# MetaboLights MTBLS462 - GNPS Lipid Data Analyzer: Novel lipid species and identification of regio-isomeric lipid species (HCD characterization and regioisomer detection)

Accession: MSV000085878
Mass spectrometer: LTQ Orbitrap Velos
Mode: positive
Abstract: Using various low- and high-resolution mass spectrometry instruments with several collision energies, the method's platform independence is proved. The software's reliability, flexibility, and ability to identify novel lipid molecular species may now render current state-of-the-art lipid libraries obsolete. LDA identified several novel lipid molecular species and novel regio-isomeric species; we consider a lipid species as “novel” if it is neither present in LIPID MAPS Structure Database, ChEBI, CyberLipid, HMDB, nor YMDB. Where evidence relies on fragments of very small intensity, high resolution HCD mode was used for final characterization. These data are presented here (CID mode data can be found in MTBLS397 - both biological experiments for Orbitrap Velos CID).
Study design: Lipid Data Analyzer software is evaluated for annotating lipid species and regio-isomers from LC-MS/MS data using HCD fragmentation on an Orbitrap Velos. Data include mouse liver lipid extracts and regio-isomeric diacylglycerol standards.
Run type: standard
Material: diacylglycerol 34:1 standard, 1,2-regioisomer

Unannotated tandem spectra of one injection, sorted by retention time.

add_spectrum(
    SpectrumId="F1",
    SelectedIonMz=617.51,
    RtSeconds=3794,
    mz_values=[279.1760,315.2663,317.3420,319.3294,328.2229,345.1749,358.0956,373.2738,399.4268,411.2412,417.4347,435.1896,439.1541,445.4728,505.4493,519.4495,525.6264,533.5634,543.5235,547.7758,549.2568,557.6911,559.2418,561.3755,575.5743,599.6045,600.7339,608.2957],
    intensity_values=[149,174,234,180,108,93,101,94,81,145,233,312,142,99,86,191,86,134,92,104,308,80,347,111,88,1000,135,78]
)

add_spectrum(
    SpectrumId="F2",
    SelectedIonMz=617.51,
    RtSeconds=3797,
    mz_values=[233.0446,261.1734,281.2680,301.2961,373.3374,403.4128,404.0474,418.3595,465.2310,481.2359,507.3712,508.3590,516.3577,525.6131,532.1213,534.1478,543.5539,549.3746,554.5134,557.9968,561.5368,581.7932,587.6533,599.6403,600.6463,602.2478,603.4056,610.2890],
    intensity_values=[53,161,143,81,112,57,48,45,53,90,52,75,55,285,48,57,95,196,97,102,82,182,69,1000,227,45,50,43]
)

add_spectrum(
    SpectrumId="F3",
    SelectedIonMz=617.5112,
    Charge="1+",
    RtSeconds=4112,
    mz_values=[246.2793,337.1263,359.2469,361.3559,385.3400,386.3925,400.2171,414.4406,417.3106,427.3929,449.2943,458.5324,460.3141,469.5424,477.9329,541.9847,549.4001,557.6678,562.1137,571.4710,574.5824,582.2019,589.6625,590.5892,599.5940,601.2017,604.2628,611.1701],
    intensity_values=[214,202,148,1000,282,154,179,192,329,234,175,158,172,178,170,473,577,345,339,127,149,311,299,330,562,219,126,226]
)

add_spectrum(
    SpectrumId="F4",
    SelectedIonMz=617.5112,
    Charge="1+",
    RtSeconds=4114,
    mz_values=[223.0645,255.2783,274.3344,307.3145,326.8680,333.2032,338.3382,361.3185,373.1443,393.6910,397.3461,416.2893,467.0274,469.4040,481.2453,485.2802,487.4065,489.3405,525.0268,532.1464,549.0290,561.4619,571.2519,573.2746,588.7385,592.0684,599.9211,600.9429],
    intensity_values=[336,62,197,172,211,171,173,420,152,83,84,79,168,126,129,50,47,47,327,75,1000,207,116,271,225,152,146,278]
)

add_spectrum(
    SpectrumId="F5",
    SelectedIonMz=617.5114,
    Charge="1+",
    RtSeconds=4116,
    mz_values=[248.1931,291.2664,313.3394,325.0659,335.1891,339.3010,344.7292,346.3704,361.2616,371.3231,409.3124,417.3633,419.2378,431.4073,467.5279,481.1266,481.7625,508.4802,537.8839,549.1327,557.2804,561.5309,572.5661,590.1168,599.2288,600.6929,602.2888,603.2227],
    intensity_values=[145,256,148,218,336,201,177,127,1000,121,143,104,134,143,165,289,120,109,155,375,188,101,416,138,203,254,287,206]
)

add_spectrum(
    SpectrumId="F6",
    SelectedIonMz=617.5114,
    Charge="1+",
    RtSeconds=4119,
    mz_values=[170.1536,177.0912,200.1633,223.1609,252.2921,258.1599,335.3473,360.3452,361.3534,366.3391,374.1685,389.1210,407.4476,417.3418,460.7127,477.2692,481.7454,489.3204,532.4675,549.1832,553.5494,554.5602,557.7897,571.0589,572.3801,599.4923,600.7021,603.4272],
    intensity_values=[46,152,84,63,67,186,107,122,284,67,41,51,44,205,38,40,195,34,117,231,48,306,195,81,109,1000,141,184]
)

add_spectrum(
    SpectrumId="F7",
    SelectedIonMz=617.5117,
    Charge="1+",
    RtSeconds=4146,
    mz_values=[279.2130,305.2747,313.2877,335.2284,339.3340,361.2664],
    intensity_values=[44,149,290,327,486,1000]
)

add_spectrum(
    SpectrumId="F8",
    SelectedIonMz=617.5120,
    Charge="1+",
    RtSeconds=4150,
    mz_values=[279.1915,305.2209,313.2297,335.2392,339.3067,361.2826],
    intensity_values=[60,176,225,334,376,1000]
)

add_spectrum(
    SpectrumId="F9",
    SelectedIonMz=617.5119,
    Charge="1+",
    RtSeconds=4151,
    mz_values=[305.2261,313.2662,335.2319,339.2630,361.2354],
    intensity_values=[195,269,273,527,1000]
)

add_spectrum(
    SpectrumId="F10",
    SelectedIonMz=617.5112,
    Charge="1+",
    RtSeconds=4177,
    mz_values=[284.2900,305.3462,311.3886,312.3134,313.3283,315.7101,335.2774,339.3529,361.3163,377.2801,379.3229,383.4135,416.2698,433.4077,481.2479,501.5480,529.0728,536.4100,544.4714,549.7582,557.7798,581.4012,586.9977,592.1182,598.1228,599.5291,600.5610,601.1724],
    intensity_values=[58,238,234,74,257,106,563,614,1000,83,64,58,49,90,45,71,49,82,75,150,110,73,67,52,70,284,109,69]
)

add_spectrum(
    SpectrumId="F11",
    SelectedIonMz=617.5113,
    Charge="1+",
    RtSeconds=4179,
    mz_values=[175.2150,257.1887,279.2763,305.2278,311.3679,312.3388,313.3216,335.3587,339.3124,343.7053,359.4131,361.3893,400.4573,403.4810,415.2340,416.3142,417.2160,422.3664,447.2553,482.2740,502.0262,549.4495,554.3307,571.4976,572.4858,589.3555,599.5346,600.4117],
    intensity_values=[22,31,93,247,111,198,312,327,331,44,34,1000,40,23,34,77,62,25,61,25,22,55,39,34,76,61,223,49]
)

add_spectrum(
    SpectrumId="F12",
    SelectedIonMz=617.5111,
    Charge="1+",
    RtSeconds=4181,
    mz_values=[279.0134,283.3113,305.2561,311.2795,312.3465,313.3216,327.2543,335.3021,339.1967,357.3334,361.3365,405.3602,417.4274,418.3438,425.8129,441.4407,481.2652,491.5684,501.4489,539.4625,549.2589,557.4828,581.5748,594.1459,599.7384,600.5702,601.5203,604.1932],
    intensity_values=[93,75,257,376,567,537,65,299,241,123,1000,65,59,110,63,68,72,238,110,170,246,85,76,73,209,176,169,94]
)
